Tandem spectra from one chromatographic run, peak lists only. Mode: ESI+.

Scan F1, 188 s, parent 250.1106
129.0670;7896
131.0827;4443
141.0672;6025
144.0540;5664
157.0615;5278
159.0772;10000
170.0698;5366
187.0710;5249
203.0658;5908
204.0735;5742

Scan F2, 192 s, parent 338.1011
105.0322;1606
110.0687;1990
121.0622;2358
160.0736;4156
161.1038;10000
178.0815;5535
181.0476;2141
274.1844;1555
320.1913;4131
338.1003;3999

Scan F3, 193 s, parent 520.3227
89.0583;6890
90.0611;531
133.0835;10000
134.0864;900
177.1084;3760
219.0976;505
221.1340;839
337.0981;654
503.2993;1577
504.3012;515

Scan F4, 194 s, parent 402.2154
86.0955;1569
100.1105;417
128.1046;10000
129.1078;803
144.0986;5283
145.1013;351
195.1799;204
213.1923;244
241.1861;1181
289.1329;321

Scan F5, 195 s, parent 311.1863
105.0317;4128
123.0780;638
149.0564;10000
151.0756;514
165.1342;754
193.1297;1859
211.1395;699
293.1804;2505
309.1613;681
311.1903;2812

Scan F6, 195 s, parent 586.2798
151.0832;1159
197.0878;1317
213.1191;10000
214.1225;1164
233.0914;1368
243.0740;1976
261.0841;3152
293.1542;2220
346.1729;3821
374.1664;1613

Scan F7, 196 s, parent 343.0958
85.0272;279
105.0317;1555
140.0437;974
153.0518;507
155.0674;480
163.0723;1727
171.0624;419
181.0458;10000
182.0492;685
341.1877;287

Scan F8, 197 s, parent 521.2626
120.0783;5630
128.1050;10000
134.0676;4714
207.1070;4236
215.1328;5039
225.1173;8496
243.1300;3467
280.1234;4846
293.1535;6157
519.1407;3982

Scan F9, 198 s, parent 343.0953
105.0316;3218
130.1195;673
140.0438;1335
153.0518;742
155.0665;449
163.0720;3777
171.0609;485
181.0456;10000
182.0486;771
341.1839;591

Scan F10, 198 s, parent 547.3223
89.0582;2520
133.0831;2145
177.1080;760
181.0449;629
283.1447;893
285.1244;10000
286.1275;1625
307.1419;692
319.0990;834
337.0973;3047

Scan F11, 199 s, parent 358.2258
86.0947;1082
100.1095;417
105.0313;1180
128.1044;10000
129.1032;797
163.0719;1228
180.0981;2488
198.1076;397
213.1902;387
241.1866;872

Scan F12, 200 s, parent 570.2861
116.0682;694
146.0603;550
213.1188;10000
214.1214;1237
217.0957;956
245.0909;1837
249.1070;509
267.1524;552
323.1903;1824
324.1910;490

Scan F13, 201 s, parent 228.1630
81.0695;3428
93.0682;3857
95.0836;2898
105.0675;3064
107.0826;4160
109.0987;10000
121.0986;3167
123.0780;6870
133.0985;5098
151.1083;8403

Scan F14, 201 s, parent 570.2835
128.1044;2629
213.1189;10000
214.1220;1052
215.1338;1605
217.0956;1205
243.1289;1884
245.0904;1699
253.1129;1033
323.1896;1656
408.2069;1422

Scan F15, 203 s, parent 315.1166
105.0315;3591
106.0338;294
149.0563;10000
150.0598;1017
181.0377;131
207.0502;269
233.0647;158
251.0776;238
277.0894;240
293.1385;190

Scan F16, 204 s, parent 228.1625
93.0682;3049
95.0837;3904
97.0632;3337
105.0677;2766
107.0836;4148
109.0989;10000
123.0776;8687
125.0940;2676
133.0987;4985
151.1086;7734

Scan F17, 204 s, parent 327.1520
121.0618;1687
131.0465;2291
133.0614;1799
137.0567;10000
151.0718;1553
163.0722;2849
229.0699;1306
247.0785;1958
301.1266;2083
325.1921;1605

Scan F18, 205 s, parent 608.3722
89.0579;1074
133.0836;1277
177.1086;737
181.0438;506
267.1512;10000
268.1535;1154
293.1559;1076
363.1299;461
365.1310;1105
608.3640;498

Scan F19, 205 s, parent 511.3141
181.0455;1271
182.0486;200
247.0971;201
267.1509;10000
268.1540;1504
269.1549;171
285.1250;190
509.2493;138

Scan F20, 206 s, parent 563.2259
245.0641;1489
247.0895;1053
263.0743;2310
267.1508;782
301.0906;3899
302.0936;598
319.0996;10000
320.1017;1527
337.0972;616
563.2269;658

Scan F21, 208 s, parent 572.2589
163.0718;1743
167.0665;10000
168.0692;1356
193.0808;2374
213.1181;7163
233.1120;955
245.0901;1592
355.1473;1433
387.1740;1321
405.1834;1377

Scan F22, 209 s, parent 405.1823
86.0954;557
107.0458;449
131.0473;546
161.0565;837
163.0725;1039
167.0662;10000
168.0703;839
193.0816;1136
246.1295;480
405.1862;641

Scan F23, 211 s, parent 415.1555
173.0546;572
189.0393;519
209.0439;535
227.0542;2500
245.0644;8994
246.0677;956
263.0747;10000
264.0781;946
281.0838;746
415.1542;784

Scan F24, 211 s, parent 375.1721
97.0995;1538
107.0833;658
125.0935;4255
143.1030;533
149.0558;422
153.0880;505
171.0976;4182
177.0870;721
189.1075;10000
190.1119;573

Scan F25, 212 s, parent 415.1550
189.0386;392
209.0431;738
227.0537;3030
245.0640;9287
246.0669;936
263.0738;10000
264.0770;1019
281.0852;906
413.2491;370
415.1541;768

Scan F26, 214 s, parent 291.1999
124.1093;528
132.0780;2786
134.0925;1301
152.1040;2700
160.0713;3645
161.0753;538
170.1138;10000
171.1161;898
178.0822;8286
179.0853;578

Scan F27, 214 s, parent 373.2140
95.0840;1862
109.0992;7236
133.0980;2010
135.1141;10000
137.0929;3613
151.1449;2876
175.1436;3906
193.1539;6816
194.1114;1705
211.1647;6045

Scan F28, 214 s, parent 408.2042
102.0505;1403
120.0790;2903
127.0363;1318
128.1043;10000
132.0765;1241
162.0886;1360
187.1413;1388
215.1355;2279
391.2016;3113
408.1999;1732

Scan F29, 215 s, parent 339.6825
105.0311;10000
110.0685;3811
144.0768;2122
163.0714;7773
167.0670;3137
181.0445;2976
229.1487;3345
303.2004;3169
321.2109;6533
337.0987;6333

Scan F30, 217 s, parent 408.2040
102.0537;631
114.0623;750
120.0779;783
128.1038;7720
152.0673;10000
153.0693;878
166.0827;1290
215.1343;1092
237.1539;2496
265.1485;2374

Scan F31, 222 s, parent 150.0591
77.0376;2162
78.0408;120
95.0470;2981
96.0502;190
105.0322;10000
106.0353;798
150.0594;147

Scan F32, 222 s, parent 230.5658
77.0374;740
95.0469;1102
105.0313;10000
106.0347;1031
149.0558;5850
150.0596;927
160.9875;1125
178.9967;2211
197.0070;4109
215.0169;6284

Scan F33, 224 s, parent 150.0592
77.0377;2131
78.0408;143
95.0471;2861
96.0508;194
105.0324;10000
106.0359;772
150.0597;137

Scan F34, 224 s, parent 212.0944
77.0376;646
95.0471;1028
105.0313;10000
106.0349;973
149.0560;5181
150.0594;603

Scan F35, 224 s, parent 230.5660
77.0374;778
95.0468;1261
105.0312;10000
106.0351;883
149.0556;6089
150.0590;956
160.9870;1344
178.9972;2527
197.0073;4705
215.0171;7266

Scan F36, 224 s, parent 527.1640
140.0431;276
153.0504;934
154.0576;286
155.0661;399
181.0449;10000
182.0484;1138
185.0760;2423
186.0792;295
199.0560;473
325.0833;632

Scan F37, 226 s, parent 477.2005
211.0698;1981
223.0694;2781
237.0845;3447
261.1226;1671
265.1336;1982
267.1494;2241
279.1305;9849
280.1346;2126
297.1417;10000
298.1450;1893

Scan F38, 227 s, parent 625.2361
155.0665;330
181.0450;10000
182.0479;1125
199.0545;693
265.1369;1818
325.0834;581
343.0940;782
539.9927;705
622.0146;5107
623.0183;1322

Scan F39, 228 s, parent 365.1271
105.0314;1611
105.0656;1201
123.0773;1780
249.1391;1970
251.1181;6334
347.1741;1231
349.1896;10000
350.1972;1106
363.1718;2189
365.1293;8314

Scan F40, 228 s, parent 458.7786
80.0535;1973
89.0573;10000
102.0663;2161
124.0789;2085
133.0826;9033
146.0905;2095
177.1084;3960
233.0720;3889
251.1580;3442
457.2221;1367

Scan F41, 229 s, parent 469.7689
89.0580;8660
102.0657;2228
133.0828;10000
177.1079;3188
221.1309;1721
233.0706;1633
261.1049;2232
467.2490;6861
468.2067;2773
468.2507;2301

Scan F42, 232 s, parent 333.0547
105.0315;2727
106.0341;193
109.0977;161
125.0562;146
149.0558;10000
150.0595;933
181.0465;204
215.0164;290
331.1443;185
333.0549;378

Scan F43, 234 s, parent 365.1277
178.9979;1145
197.0077;1344
215.0158;2188
251.1204;6277
293.1311;2085
347.1739;1105
349.1909;3738
350.2011;1070
363.1682;3067
365.1305;10000

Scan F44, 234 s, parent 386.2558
86.0932;913
116.0670;492
121.0617;469
128.1039;10000
129.1037;751
215.0156;906
241.1849;1169
285.0586;573
292.2184;1515
384.2710;871

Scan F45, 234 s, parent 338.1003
125.0674;3885
149.0089;2108
193.1299;4028
197.0059;3239
215.0162;4216
285.0564;1643
321.2104;6420
335.1777;2830
336.1804;10000
338.0997;2726

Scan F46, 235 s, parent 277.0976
105.0303;2316
105.0678;872
107.0498;848
109.0986;762
120.0781;1063
135.0775;1235
145.0963;706
147.1131;916
149.0938;1247
277.0989;10000

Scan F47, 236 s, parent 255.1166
105.0315;7568
106.0348;693
109.0607;542
121.0260;1238
137.0933;457
141.0870;701
149.0556;10000
151.0718;1020
169.0809;999
179.0701;525

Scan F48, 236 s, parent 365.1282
99.0415;2082
107.0843;2324
149.0568;3102
159.0881;1935
165.0864;1893
215.0186;1883
349.1899;3692
363.1686;5692
363.2044;2838
365.1295;10000

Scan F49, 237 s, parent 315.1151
95.0464;191
105.0314;3438
106.0345;172
107.0466;1208
133.0612;299
147.0768;182
149.0559;10000
150.0592;878
163.1079;181

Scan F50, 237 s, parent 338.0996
105.0311;8329
105.0659;6565
130.9991;6221
135.0764;6425
149.0913;5885
180.0953;5578
208.0948;7856
215.0183;5885
336.1788;9457
338.0979;10000

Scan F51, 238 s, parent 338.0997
105.0320;6501
133.0968;4070
156.0777;4020
159.1133;3648
164.0999;3672
259.0868;4217
275.0517;3772
277.0869;5606
336.1827;4663
338.1000;10000

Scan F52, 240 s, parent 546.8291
89.0578;1553
102.0653;533
133.0824;2219
177.1068;802
233.0729;1777
318.1628;407
335.1733;413
337.0963;10000
338.0998;2174
339.1014;392

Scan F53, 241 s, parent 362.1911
93.0683;1092
95.0835;1207
105.0314;9014
107.0828;1184
109.0981;1218
163.0710;10000
163.1437;1038
164.0773;1272
223.1634;1146
261.0967;1019

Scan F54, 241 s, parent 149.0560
77.0376;1769
78.0402;143
95.0470;2913
96.0513;351
105.0324;10000
106.0372;546
149.0551;1440

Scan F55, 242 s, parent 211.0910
77.0372;525
79.0539;180
91.0528;172
95.0473;1191
99.0417;205
105.0310;10000
105.0683;202
106.0342;706
149.0562;4817
150.0601;298

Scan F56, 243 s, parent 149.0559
77.0375;2299
95.0470;3484
96.0494;336
105.0327;10000
106.0356;1135
149.0553;1495

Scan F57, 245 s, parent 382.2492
179.1254;401
262.2084;745
263.2133;206
290.2030;6826
291.2068;1426
292.2112;183
308.2150;1284
309.2139;170
364.2365;284
382.2496;10000

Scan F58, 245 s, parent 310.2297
95.0830;583
107.0827;625
119.0818;492
138.1244;2391
145.0975;485
264.2257;837
282.2375;460
292.2196;10000
293.2228;1572
310.2295;7651

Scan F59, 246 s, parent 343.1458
105.0308;10000
106.0339;868
107.0829;901
109.0984;795
135.0782;916
155.1028;807
163.0704;9272
164.0744;898
177.0847;916
181.0464;1509

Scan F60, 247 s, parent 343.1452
99.0419;828
105.0312;10000
135.0780;594
137.0566;2346
151.0714;699
163.0708;8696
164.0745;942
177.0871;3005
181.0444;602
195.0966;1055

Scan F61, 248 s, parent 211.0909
77.0375;546
91.0510;297
93.0669;258
95.0468;1118
95.0837;245
105.0313;10000
106.0340;595
121.0613;237
149.0555;5742
150.0601;468

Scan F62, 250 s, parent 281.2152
105.0331;489
109.0613;675
134.0932;886
146.0940;582
152.1247;1360
165.1364;793
235.2114;2152
263.2046;10000
264.2073;1178
281.2161;5854

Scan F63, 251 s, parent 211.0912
77.0374;522
91.0488;182
95.0469;1209
95.0833;123
104.9996;146
105.0312;10000
106.0345;621
107.0827;117
149.0557;5742
150.0582;220

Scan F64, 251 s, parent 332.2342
85.0270;853
105.0307;2908
106.0349;138
109.0609;151
144.0992;211
149.0556;10000
150.0589;1034
151.0603;127
255.1525;139
332.2348;818

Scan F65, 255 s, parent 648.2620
149.0553;982
156.0726;406
309.0785;433
335.1730;2078
336.1758;439
337.0959;10000
338.0998;1553
394.1665;1019
620.2656;296
648.2601;3354

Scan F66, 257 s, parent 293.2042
125.0572;3568
127.1073;2266
145.0987;1498
149.0911;2055
163.1091;2427
176.1432;1543
209.1104;1784
246.2165;2047
274.2096;10000
275.2114;1769

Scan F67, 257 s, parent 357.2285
105.0311;6436
109.0612;1128
121.0616;1331
125.0554;1092
130.0829;1074
135.0764;1122
149.0961;1038
163.0704;10000
181.0807;1593
258.1664;1676

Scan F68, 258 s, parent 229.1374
79.0516;931
81.0677;1432
105.0310;10000
105.0674;1445
119.0806;1508
147.1121;1779
149.0563;8506
157.0965;1300
175.1105;1112
215.0149;1063

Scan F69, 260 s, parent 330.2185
105.0306;2793
125.0562;1500
127.1080;594
149.0556;10000
150.0589;511
163.1072;731
181.1176;684
191.1019;859
209.1116;3975
210.1143;508

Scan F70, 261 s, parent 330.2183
105.0311;2393
125.0560;878
127.1089;453
149.0556;10000
150.0590;575
163.1059;410
181.1164;391
191.1021;346
209.1109;1868
277.0873;332

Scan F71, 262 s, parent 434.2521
86.0947;2007
125.0949;1260
128.1028;10000
151.0693;1273
213.1045;4014
227.1217;1875
233.0709;3994
241.1842;2124
277.0877;1169
434.2468;1654

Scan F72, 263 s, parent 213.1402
77.0362;461
95.0475;987
105.0311;10000
106.0343;1031
107.0831;204
121.0597;303
130.9969;255
149.0083;236
149.0551;5366
150.0603;581

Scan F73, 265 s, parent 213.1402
77.0373;741
81.0682;253
95.0471;1043
105.0312;10000
105.0675;257
106.0338;1051
107.0824;269
130.9959;415
149.0553;4006
150.0592;698

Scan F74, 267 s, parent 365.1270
93.0685;1478
105.0672;1890
119.0801;1637
135.0747;1499
161.0906;1996
163.1083;1594
215.0150;2397
363.1688;2482
363.2045;2871
365.1271;10000

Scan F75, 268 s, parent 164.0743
77.0373;1447
78.0401;248
95.0462;2764
96.0474;113
105.0322;10000
106.0366;525
107.0465;152

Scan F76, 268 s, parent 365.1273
107.0812;1814
123.0741;2491
149.0196;1874
149.1296;1753
151.1074;1777
167.0670;1802
349.1612;1777
363.1682;4910
363.2062;4231
365.1254;10000

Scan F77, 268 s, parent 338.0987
99.0406;2668
107.0820;3346
149.0908;3386
167.0638;3286
215.0181;3525
287.1082;5218
335.1693;4641
336.1777;10000
336.2490;3168
338.0969;5659

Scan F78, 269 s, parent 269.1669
79.0525;5811
81.0678;10000
91.0523;6401
93.0675;9927
95.0820;3818
107.0831;9922
131.0815;5239
133.0975;6245
149.1281;5977
159.1117;5815

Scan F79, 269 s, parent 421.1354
109.0973;452
135.1135;373
149.1277;670
159.1104;356
173.1128;342
229.1365;743
269.1675;1774
277.2061;676
419.2303;1122
421.1353;10000

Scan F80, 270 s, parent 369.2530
105.0671;2389
107.0815;2369
109.0984;1970
133.0974;2045
147.1127;3262
151.1077;4387
163.1080;2412
165.1237;2407
277.2101;5005
367.1988;10000

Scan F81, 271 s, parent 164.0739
77.0371;1698
78.0411;150
95.0467;2874
96.0507;248
105.0316;10000
106.0348;702

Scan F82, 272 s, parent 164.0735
77.0371;2042
78.0405;118
95.0465;2869
96.0499;179
105.0318;10000
106.0353;704

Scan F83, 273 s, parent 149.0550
77.0356;2401
78.0431;236
95.0466;3284
96.0500;456
105.0318;10000
106.0347;620
149.0553;1212

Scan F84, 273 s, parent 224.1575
93.0667;842
107.0816;793
117.0661;1247
119.0694;1077
132.0766;754
134.0921;10000
135.0972;1208
145.0828;658
146.0914;1342
188.1374;706

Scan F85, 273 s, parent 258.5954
95.0466;530
105.0305;10000
106.0335;938
160.9861;469
163.0706;4016
164.0740;584
178.9963;1089
197.0061;2306
215.0161;3792
216.0209;320

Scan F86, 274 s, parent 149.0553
77.0360;2052
91.0542;206
95.0467;2844
96.0494;369
105.0315;10000
106.0354;947
149.0560;1293

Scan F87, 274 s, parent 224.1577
107.0815;803
117.0671;1171
118.0632;634
119.0698;924
120.0765;618
121.0856;734
132.0766;611
134.0925;10000
135.0967;674
146.0919;1074

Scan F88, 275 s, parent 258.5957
95.0455;318
105.0308;10000
106.0342;860
160.9863;597
163.0707;3982
164.0747;455
178.9968;1387
197.0068;2046
215.0157;3762
233.0252;282

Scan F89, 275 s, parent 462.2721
119.0828;2159
209.1261;7539
210.1278;1973
245.1321;2372
261.1020;3052
315.1989;2428
333.2130;10000
334.2137;3215
351.2202;2222
426.2563;2141

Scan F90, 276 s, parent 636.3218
136.0716;2554
144.0761;1749
156.0760;1958
183.0867;5127
261.1037;1168
316.1565;1781
342.1705;10000
343.1727;2103
397.6710;1190
636.3190;1177

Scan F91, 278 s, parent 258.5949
105.0304;10000
106.0343;1227
160.9862;1066
163.0703;4197
164.0740;599
178.9960;2642
197.0058;4805
215.0159;7983
216.0187;688
233.0255;458

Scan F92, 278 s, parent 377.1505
105.0303;2815
178.9961;2224
197.0060;4185
197.0770;2347
206.0816;1436
209.0621;1138
215.0157;7012
258.0934;10000
295.0760;4912
313.0860;2947

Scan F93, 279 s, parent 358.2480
81.0684;3438
85.0265;1176
95.0830;6973
105.0304;2871
137.1284;10000
138.1318;1235
144.0968;1943
155.1383;5483
163.0698;3030
358.2484;8696

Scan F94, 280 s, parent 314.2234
81.0686;426
85.0263;6440
105.0300;3198
107.0831;417
135.1121;596
144.0966;894
149.0550;10000
150.0577;969
255.1509;580
314.2230;1667

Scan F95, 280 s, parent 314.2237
85.0265;4453
93.0674;724
95.0830;691
105.0304;4006
107.0823;749
135.1127;885
147.1127;662
149.0551;10000
150.0585;989
314.2236;955

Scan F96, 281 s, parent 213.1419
79.0531;2725
81.0677;4419
91.0508;1948
93.0679;2739
95.0465;2427
95.0819;1663
105.0309;10000
107.0820;1829
131.0822;1357
149.0548;5591

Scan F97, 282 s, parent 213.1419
79.0516;1865
81.0682;2507
91.0520;1680
93.0673;1048
95.0463;2253
105.0305;10000
106.0345;1180
107.0823;1638
131.0817;1686
149.0558;5225

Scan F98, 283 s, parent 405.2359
97.0988;3887
107.0822;2698
125.0925;10000
171.0961;4180
189.1062;6167
217.1369;4861
227.1209;5522
245.1300;6387
369.2196;1809
387.2256;4214

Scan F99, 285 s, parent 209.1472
77.0370;765
91.0521;282
93.0670;236
95.0461;1008
105.0308;10000
109.0613;251
119.0840;240
131.0820;254
149.0550;3899
150.0589;562

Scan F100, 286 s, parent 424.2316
180.9839;1042
194.1114;10000
195.1135;1040
196.1275;2122
239.1318;2230
251.2045;1897
279.1972;5005
280.2015;1246
307.1920;4993
308.1986;1030

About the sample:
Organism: Homo sapiens
MS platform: maXis
Preparation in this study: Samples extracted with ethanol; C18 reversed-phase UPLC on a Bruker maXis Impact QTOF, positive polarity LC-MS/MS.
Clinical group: healthy late preterm infant
Material: feces
Method: C18 RP-UPLC maXis Impact positive mode
